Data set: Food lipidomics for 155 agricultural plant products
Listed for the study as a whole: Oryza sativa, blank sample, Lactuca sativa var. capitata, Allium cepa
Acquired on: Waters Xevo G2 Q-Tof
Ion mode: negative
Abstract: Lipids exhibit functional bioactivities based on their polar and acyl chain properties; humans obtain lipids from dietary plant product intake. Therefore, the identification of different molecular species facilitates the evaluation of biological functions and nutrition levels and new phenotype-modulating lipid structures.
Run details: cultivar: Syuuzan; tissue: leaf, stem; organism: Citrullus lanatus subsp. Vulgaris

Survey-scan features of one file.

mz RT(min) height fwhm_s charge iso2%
142.884 6.45 4.3e2 4 - -
730.632 6.45 3.8e2 4 - -
802.562 6.46 2.1e2 4 - -
870.629 6.47 2.1e2 4 - -
729.637 6.48 2.7e2 2 - -
322.716 6.48 3.0e2 5 - -
1032.792 6.48 3.0e2 3 - -
1069.775 6.48 2.2e2 5 - -
159.975 6.50 1.9e2 4 - -
106.041 6.50 4.1e2 2 - -
696.464 6.50 3.6e2 3 - -
148.053 6.50 2.2e2 6 - -
1115.795 6.51 5.8e2 3 1 -
887.700 6.51 4.3e2 3 - -
324.712 6.51 2.2e2 3 - -
868.622 6.51 2.1e2 4 - -
200.857 6.51 2.1e2 3 - -
693.453 6.51 5.9e2 6 - -
124.053 6.51 3.8e2 1 - -
134.034 6.51 3.0e2 2 - -
873.685 6.51 2.9e2 3 - -
550.549 6.51 2.2e2 1 - -
866.665 6.51 7.0e2 3 1 -
1031.769 6.51 4.0e2 3 - -
1127.780 6.51 3.7e2 3 1 -
1107.746 6.51 2.1e2 1 - -
115.921 6.51 1.9e2 3 - -
670.461 6.52 5.2e2 8 - -
902.676 6.52 3.3e2 2 - -
939.533 6.52 2.8e2 3 - -
954.579 6.52 2.4e2 2 - -
1105.778 6.52 2.3e2 2 - -
875.664 6.52 6.2e2 4 1 -
693.439 6.53 5.5e2 6 - -
875.650 6.53 5.2e2 3 1 -
549.529 6.53 4.6e2 4 - -
1117.780 6.53 3.2e2 3 - -
130.041 6.53 2.1e2 3 - -
951.512 6.53 4.1e2 1 1 50
221.844 6.53 2.6e2 4 - -
